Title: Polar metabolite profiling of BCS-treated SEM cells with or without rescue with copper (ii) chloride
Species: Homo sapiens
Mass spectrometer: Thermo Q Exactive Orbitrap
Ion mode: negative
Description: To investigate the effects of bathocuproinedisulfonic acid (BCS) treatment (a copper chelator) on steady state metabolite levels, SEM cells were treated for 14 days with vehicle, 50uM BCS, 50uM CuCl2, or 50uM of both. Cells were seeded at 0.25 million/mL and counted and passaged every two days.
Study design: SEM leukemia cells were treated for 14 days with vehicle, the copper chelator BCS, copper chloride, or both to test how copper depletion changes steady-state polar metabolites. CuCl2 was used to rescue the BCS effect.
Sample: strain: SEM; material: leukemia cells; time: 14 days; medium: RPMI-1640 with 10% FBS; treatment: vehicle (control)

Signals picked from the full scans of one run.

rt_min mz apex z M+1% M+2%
8.34 435.057 1.5e5 - - -
8.34 317.032 1.4e5 - - -
8.34 319.048 1.4e5 - - -
8.34 332.044 1.3e5 - - -
8.34 419.035 1.3e5 - - -
8.34 486.037 1.2e5 - - -
8.34 561.989 1.0e5 - - -
8.34 368.010 1.0e5 - - -
8.36 305.033 6.4e5 1 14 -
8.36 333.028 4.7e5 - - -
8.36 422.004 3.1e5 - - -
8.36 318.065 2.4e5 - - -
8.36 353.036 2.2e5 - - -
8.36 304.036 1.7e5 - - -
8.36 513.024 1.6e5 - - -
8.36 283.987 1.4e5 - - -
8.37 390.036 1.3e6 - - -
8.37 152.989 6.8e5 - - -
8.37 111.009 3.8e5 - - -
8.37 403.556 3.4e5 - - -
8.37 808.123 2.8e5 - - -
8.37 322.047 1.9e5 - - -
8.37 346.059 1.8e5 - - -
8.37 404.045 1.8e5 - - -
8.37 159.030 1.7e5 - - -
8.37 112.986 1.4e5 - - -
8.37 127.040 1.4e5 - - -
8.37 493.064 1.3e5 - - -
8.37 352.041 1.1e5 - - -
8.37 407.093 1.1e5 - - -
8.37 232.046 1.1e5 - - -
8.37 277.944 1.1e5 - - -
8.37 465.069 1.0e5 - - -
8.39 403.061 7.0e5 1 10 -
8.39 357.047 1.2e5 - - -
8.39 379.033 6.9e5 1 14 -
8.39 247.994 5.3e5 - - -
8.39 371.047 5.1e5 - - -
8.39 285.025 2.3e5 - - -
8.39 199.805 2.1e5 - - -
